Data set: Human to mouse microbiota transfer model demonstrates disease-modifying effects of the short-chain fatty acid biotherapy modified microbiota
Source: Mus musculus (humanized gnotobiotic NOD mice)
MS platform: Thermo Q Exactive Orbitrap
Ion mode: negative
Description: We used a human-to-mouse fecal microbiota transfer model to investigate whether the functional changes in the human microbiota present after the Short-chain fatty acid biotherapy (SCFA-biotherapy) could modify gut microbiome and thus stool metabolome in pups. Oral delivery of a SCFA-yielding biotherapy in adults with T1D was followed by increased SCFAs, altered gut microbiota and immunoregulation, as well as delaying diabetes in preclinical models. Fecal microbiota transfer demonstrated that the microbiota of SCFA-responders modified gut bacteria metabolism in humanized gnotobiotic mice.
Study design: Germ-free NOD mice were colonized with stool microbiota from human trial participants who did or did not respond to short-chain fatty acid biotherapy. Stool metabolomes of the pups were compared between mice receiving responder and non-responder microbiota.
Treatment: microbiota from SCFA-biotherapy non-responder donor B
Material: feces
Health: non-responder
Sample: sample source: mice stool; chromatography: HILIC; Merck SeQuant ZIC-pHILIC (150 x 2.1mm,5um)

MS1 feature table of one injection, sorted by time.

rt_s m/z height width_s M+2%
489 251.0230 8.0e5 15 -
489 311.1040 6.6e5 23 -
489 218.1225 5.9e5 44 -
489 205.0353 3.9e5 15 -
489 351.1814 3.3e5 18 -
489 194.0820 2.8e5 13 -
489 371.2182 2.6e5 5 -
489 250.0831 2.6e5 13 -
489 309.0614 2.4e5 6 -
490 311.1247 2.5e6 21 -
490 237.0989 8.1e5 15 -
490 258.0623 5.8e5 15 -
490 152.0716 4.0e5 18 -
490 302.0341 3.9e5 15 -
490 257.1505 3.7e5 25 -
490 194.0459 3.1e5 23 -
490 299.1496 2.7e5 11 -
491 214.0719 1.9e6 40 -
491 255.0880 1.7e6 19 -
491 242.0666 1.2e6 24 -
491 439.1712 7.3e5 45 -
491 210.0882 7.3e5 21 -
491 321.1456 5.8e5 19 -
491 374.1794 3.5e5 18 -
492 301.0924 1.6e6 25 -
492 169.0617 9.7e5 13 -
492 209.0819 3.3e5 16 -
492 265.1193 2.8e5 25 -
492 376.0705 2.5e5 12 -
492 185.0818 2.4e5 25 -
493 359.0968 1.1e6 27 -
493 197.0648 3.9e5 15 -
493 271.1302 3.1e5 37 -
493 239.0921 3.0e5 14 -
493 274.1292 2.7e5 18 -
494 267.0179 5.2e5 15 -
494 247.0607 5.2e5 15 -
494 168.0301 4.4e5 27 -
494 234.0772 4.3e5 30 -
494 109.0293 3.7e5 28 -
494 247.0278 3.0e5 22 -
494 315.1077 2.4e5 5 -
495 211.0280 1.9e6 13 -
495 115.0399 1.0e6 30 -
495 273.0978 8.6e5 28 -
495 222.1246 6.6e5 21 -
495 399.0821 5.4e5 13 -
495 262.1300 2.6e5 26 -
495 347.1862 2.6e5 13 -
495 215.0926 2.4e5 15 -
496 333.1342 2.1e6 19 -
496 278.1149 5.3e5 29 -
496 300.0726 3.5e5 37 -
496 186.0412 3.1e5 27 -
496 209.1183 2.4e5 16 -
497 161.0235 4.9e5 20 -
497 260.9589 3.3e5 12 -
497 176.0750 2.9e5 9 -
497 493.0980 2.7e5 12 -
498 145.0141 1.5e6 14 -
498 331.0828 4.6e5 15 -
498 251.1131 4.3e5 15 -
498 413.1600 4.0e5 46 -
498 205.0175 3.7e5 15 -
498 371.0615 3.2e5 20 -
498 258.9610 3.0e5 8 -
498 284.1612 2.9e5 7 -
498 163.0070 2.7e5 9 -
499 141.0192 7.1e5 16 -
499 405.2018 5.1e5 17 -
499 331.1504 4.6e5 58 -
499 229.0821 4.3e5 20 -
499 503.2496 3.8e5 19 -
499 421.1291 3.0e5 15 -
499 313.1408 2.9e5 25 -
499 381.1320 2.8e5 12 -
499 149.0718 2.7e5 10 -
499 152.0352 2.6e5 23 -
499 185.6032 2.6e5 11 -
499 379.1754 5.8e5 31 -
499 372.2138 4.6e5 22 -
499 350.1834 3.5e5 13 -
499 289.5659 3.3e5 18 -
499 314.0878 3.3e5 17 -
499 349.1401 2.7e5 11 -
499 182.0281 2.4e5 11 -
499 127.0035 2.4e5 5 -
500 226.0178 5.8e5 14 -
500 276.1097 5.1e5 41 -
500 161.0314 5.1e5 12 -
500 161.0638 4.3e5 16 -
500 197.0566 4.2e5 31 -
501 357.1183 1.5e6 17 -
501 315.1677 5.6e5 55 -
501 389.1074 3.0e5 11 -
501 410.1458 2.8e5 8 -
501 117.0556 2.7e5 13 -
502 126.0671 4.5e5 11 -
502 338.1241 3.7e5 7 -
502 170.0458 3.6e5 48 -
502 276.1455 3.0e5 5 -
502 301.1405 3.0e5 17 -
502 397.1127 2.7e5 12 -
502 308.0996 2.7e5 11 -
502 290.0686 2.5e5 6 -
503 202.0718 1.7e6 51 -
503 579.1346 7.0e5 12 -
503 343.1501 6.0e5 51 -
503 201.0878 5.7e5 50 -
503 440.1487 4.0e5 16 -
503 514.3259 3.7e5 57 -
503 358.1507 3.1e5 20 -
503 539.1539 3.0e5 23 -
503 327.1083 3.0e5 25 -
503 298.1294 2.9e5 8 -
503 241.0356 2.7e5 6 -
503 333.1916 2.4e5 7 -
504 160.0614 1.1e6 25 -
504 397.1619 2.4e5 7 -
505 158.0457 4.4e5 47 -
505 350.0715 3.8e5 12 -
505 185.0646 3.7e5 24 -
505 227.0226 2.9e5 14 -
505 350.1245 2.7e5 25 -
506 289.0643 7.8e5 15 -
506 349.0231 7.6e5 17 -
506 217.0910 6.5e5 36 -
506 349.1616 3.9e5 44 -
506 103.0399 3.4e5 20 -
506 224.0673 2.4e5 13 -
507 399.1013 1.6e6 14 -
507 183.0297 7.6e5 20 -
507 386.1170 4.1e5 18 -
507 359.1151 3.6e5 15 -
507 191.0924 2.6e5 7 -
508 216.0511 1.4e6 19 -
508 178.0410 3.4e5 12 -
508 329.1353 3.2e5 26 -
508 231.0983 3.1e5 34 -
508 567.1348 2.5e6 21 -
508 155.0713 6.3e5 39 -
508 188.1121 4.7e5 34 -
508 399.2721 3.5e5 23 -
508 233.0125 2.8e5 17 -
509 249.0879 9.6e5 23 -
509 222.9917 3.3e5 11 -
509 463.0873 3.1e5 15 -
510 236.0928 1.2e6 39 -
510 399.0603 7.2e5 14 -
510 178.0510 4.6e5 21 -
510 330.6158 3.5e5 19 -
510 303.1087 3.1e5 22 -
510 239.0672 3.0e5 18 -
510 167.0461 3.0e5 15 -
511 267.1236 1.9e6 80 -
511 254.0665 1.6e6 60 -
511 204.0337 1.0e6 25 -
511 212.0928 6.1e5 16 -
511 136.9913 5.0e5 14 -
511 180.0384 4.8e5 12 -
511 287.1256 4.3e5 24 -
511 112.0403 3.2e5 32 -
511 272.0603 3.1e5 18 -
511 210.0408 2.9e5 12 -
511 677.4966 2.7e5 19 -
511 220.0284 2.3e5 11 -
512 385.1136 1.8e6 25 -
512 190.0728 1.1e6 20 -
512 173.0532 6.8e5 16 -
512 563.1510 4.2e5 16 -
512 383.1270 3.5e5 33 -
512 220.0729 2.7e5 15 -
512 389.1084 2.5e5 11 -
513 206.9968 1.5e6 13 -
513 192.0665 9.6e5 16 -
513 260.0864 4.0e5 21 -
513 304.6147 3.7e5 27 -
513 395.1579 3.6e5 15 -
513 299.1501 3.1e5 40 -
513 279.0901 2.7e5 8 -
513 338.1239 2.7e5 14 -
513 387.1410 2.6e5 5 -
513 278.1025 2.4e5 15 -
514 333.0282 6.3e5 19 -
514 318.1186 3.3e5 29 -
514 291.0720 2.9e5 32 -
514 215.0926 2.5e5 7 -
514 191.0827 2.5e5 9 -
515 114.0559 1.2e6 15 -
515 111.0087 4.0e5 15 -
515 253.0831 2.9e5 15 -
515 238.1083 2.9e5 27 -
515 493.0982 2.8e5 26 -
515 436.1822 2.8e5 18 -
516 401.1085 1.4e6 23 -
516 248.1037 1.2e6 17 -
516 133.0582 7.2e5 41 -
516 248.0785 5.0e5 17 -
516 356.0933 4.8e5 22 -
516 219.0064 4.6e5 15 -
516 287.0938 4.3e5 25 -
516 375.1298 3.8e5 19 -
516 376.0705 3.1e5 15 -
516 252.0599 2.9e5 11 -
517 215.0667 4.2e5 62 -
517 129.0556 3.9e5 29 -
517 290.0676 3.7e5 16 -
517 321.0286 3.0e5 19 -
518 200.0646 9.2e5 23 -
518 221.0126 7.6e5 12 -
518 171.0776 2.9e5 20 -
518 132.0665 1.3e6 14 -
518 128.0352 1.0e6 21 -
518 345.1779 5.8e5 46 -
518 262.1194 4.5e5 15 -
518 134.0660 3.8e5 48 -
518 288.0553 3.1e5 15 -
518 404.1735 3.0e5 18 -
518 339.1203 2.9e5 11 -
518 240.0990 2.9e5 34 -
518 402.1115 2.5e5 16 -
518 207.0665 2.5e5 12 -
519 156.0666 1.8e6 22 -
519 163.0400 8.8e5 14 -
519 317.1142 8.6e5 26 -
519 299.1244 7.3e5 25 -
519 367.1253 4.6e5 20 -
519 333.1093 4.2e5 23 -
519 410.1458 3.2e5 19 -
519 349.0919 3.0e5 29 -
519 297.0614 2.5e5 12 -
519 457.1133 2.5e5 14 -
519 223.1339 2.5e5 25 -
520 244.1298 1.5e6 51 -
520 269.1394 1.4e6 60 -
520 139.0399 1.3e6 21 -
520 261.0615 1.2e6 35 -
520 156.0302 4.4e5 20 -
520 166.9822 4.2e5 12 -
520 268.1277 3.7e5 73 -
520 309.1459 3.5e5 33 -
520 350.1459 3.1e5 15 -
520 212.1039 3.1e5 21 -
520 291.1091 2.5e5 18 -
521 218.0669 1.3e6 15 -
521 198.0408 5.4e5 28 -
521 306.1199 5.0e5 43 -
521 197.0564 3.7e5 24 -
521 351.1552 2.9e5 15 -
521 238.0357 2.9e5 8 -
521 353.1351 2.5e5 9 -
521 161.0818 2.3e5 13 -
522 221.0932 7.1e5 20 -
522 156.0775 6.4e5 11 -
523 191.0018 1.2e6 13 -
523 298.0928 1.1e6 17 -
523 371.2660 4.2e5 20 -
523 165.9897 3.6e5 7 -
523 162.0771 3.5e5 15 -
523 273.1337 2.6e5 18 -
523 381.1306 2.4e5 15 -
524 140.0352 4.5e5 19 -
524 153.0390 3.4e5 18 -
526 249.0617 3.7e5 20 -
526 251.0771 2.5e5 19 -
527 431.1188 2.2e6 18 -
527 213.0768 1.5e6 41 -
527 188.0562 8.1e5 28 -
527 230.0663 6.2e5 55 -
527 351.0387 4.6e5 7 -
527 218.0127 3.7e5 14 -
527 261.1343 3.5e5 26 -
527 358.1506 3.1e5 14 -
527 161.0584 2.9e5 8 -
527 235.0722 2.5e5 19 -
527 321.0820 2.5e5 17 -
528 331.1026 2.3e6 22 -
528 175.0247 2.0e6 15 -
528 182.0821 6.3e5 18 -
528 222.0693 4.8e5 20 -
528 219.0875 4.3e5 69 -
528 169.0695 3.2e5 9 -
528 160.0402 3.2e5 10 -
528 365.0883 3.2e5 16 -
528 290.1246 2.9e5 22 -
528 328.0708 2.8e5 10 -
528 347.1857 2.8e5 30 -
528 278.0679 2.7e5 25 -
528 359.0967 2.4e5 7 -
528 359.1709 9.6e5 20 -
528 180.0664 8.6e5 22 -
528 162.0559 8.3e5 17 -
528 185.0566 6.8e5 16 -
528 335.1371 3.2e5 23 -
528 368.0988 3.1e5 33 -
528 257.1143 3.0e5 23 -
528 295.0818 2.7e5 20 -
528 215.1288 2.5e5 5 -
529 181.0175 9.6e5 13 -
529 253.0356 2.9e5 24 -
529 314.0880 2.5e5 8 -
530 153.0191 1.0e6 14 -
530 222.0439 4.4e5 21 -
530 308.0783 3.8e5 15 -
530 222.1247 3.3e5 13 -
530 307.1031 2.5e5 13 -
531 174.0771 1.5e6 52 -
531 113.0242 1.3e6 24 -
531 221.1044 8.1e5 13 -
531 205.0175 5.3e5 11 -
531 203.0926 3.2e5 74 -
531 207.0665 2.6e5 20 -
532 157.0141 9.8e5 18 -
532 202.0290 9.3e5 14 -
532 108.0453 8.0e5 20 -
532 99.0450 6.9e5 21 -
532 222.0971 3.7e5 16 -
532 220.0283 3.0e5 14 -
533 179.0824 4.9e5 25 -
533 274.1409 4.5e5 41 -
533 160.0072 4.4e5 17 -
533 213.1243 3.4e5 30 -
533 217.0825 3.4e5 30 -
533 413.1627 3.4e5 7 -
533 304.0835 2.8e5 7 -
534 165.0556 2.2e6 15 -
534 347.1455 1.2e6 62 -
534 219.0508 8.3e5 37 -
534 225.0498 3.6e5 5 -
534 161.0234 3.4e5 7 -
534 211.0811 3.4e5 34 -
534 435.1768 3.1e5 29 -
534 338.0891 3.0e5 6 -
534 182.9966 2.7e5 11 -
534 296.0774 2.6e5 10 -
535 283.1418 1.2e6 49 -
535 125.8997 6.7e5 145 -
535 238.0720 4.0e5 30 -
535 449.1070 3.4e5 18 -
535 315.0710 2.7e5 8 -
536 255.0985 1.3e6 18 -
536 117.0556 5.9e5 22 -
537 183.0660 1.3e6 19 -
537 193.0173 8.4e5 14 -
537 281.0660 7.6e5 24 -
537 355.1500 7.1e5 23 -
537 236.0788 3.9e5 19 -
537 436.1799 3.0e5 11 -
537 470.1895 2.6e5 14 -
538 264.0181 4.9e5 13 -
538 170.0821 3.7e5 49 -
538 329.1145 3.5e5 24 -
538 383.1644 3.3e5 23 -
538 205.0715 2.5e6 40 -
538 315.1205 6.3e5 47 -
538 144.0301 3.6e5 11 -
538 227.1034 3.3e5 22 -
538 197.0819 2.7e5 7 -
538 360.1276 2.7e5 13 -
538 249.0874 2.6e5 6 -
538 402.1370 2.4e5 16 -
539 123.9020 1.0e6 150 -
539 298.1053 7.4e5 17 -
539 350.1097 4.5e5 15 -
539 198.0228 4.3e5 15 -
539 166.9572 3.6e5 18 -
539 251.1135 3.4e5 15 -
539 352.1037 3.4e5 68 -
539 217.0350 3.4e5 15 -
539 348.0944 3.1e5 17 -
539 242.0127 2.8e5 11 -
539 121.0292 2.7e5 6 -
539 359.1471 2.7e5 16 -
539 448.1461 2.4e5 6 -
540 382.1616 1.5e6 31 -
540 109.0293 7.6e5 15 -
540 346.1143 7.3e5 13 -
540 282.1099 7.0e5 59 -
540 145.0656 6.8e5 12 -
540 207.1025 6.0e5 25 -
540 465.1518 3.2e5 23 -
540 307.1020 2.6e5 5 -
541 159.0297 2.1e6 19 -
541 229.0362 1.4e6 23 -
541 229.0979 5.2e5 22 -
541 379.1710 4.4e5 23 -
541 240.0437 3.7e5 6 -
541 432.1506 3.5e5 21 -
541 203.0381 3.4e5 16 -
541 356.0938 2.9e5 7 -
542 129.0192 5.7e5 24 -
542 254.1145 4.7e5 20 -
542 325.1402 4.6e5 20 -
542 118.0225 4.0e5 16 -
542 430.1821 3.9e5 33 -
542 276.0871 3.4e5 27 -
542 251.1028 3.2e5 43 -
542 220.0837 3.1e5 20 -
542 92.0659 2.4e5 8 -
543 147.0661 1.5e6 50 -
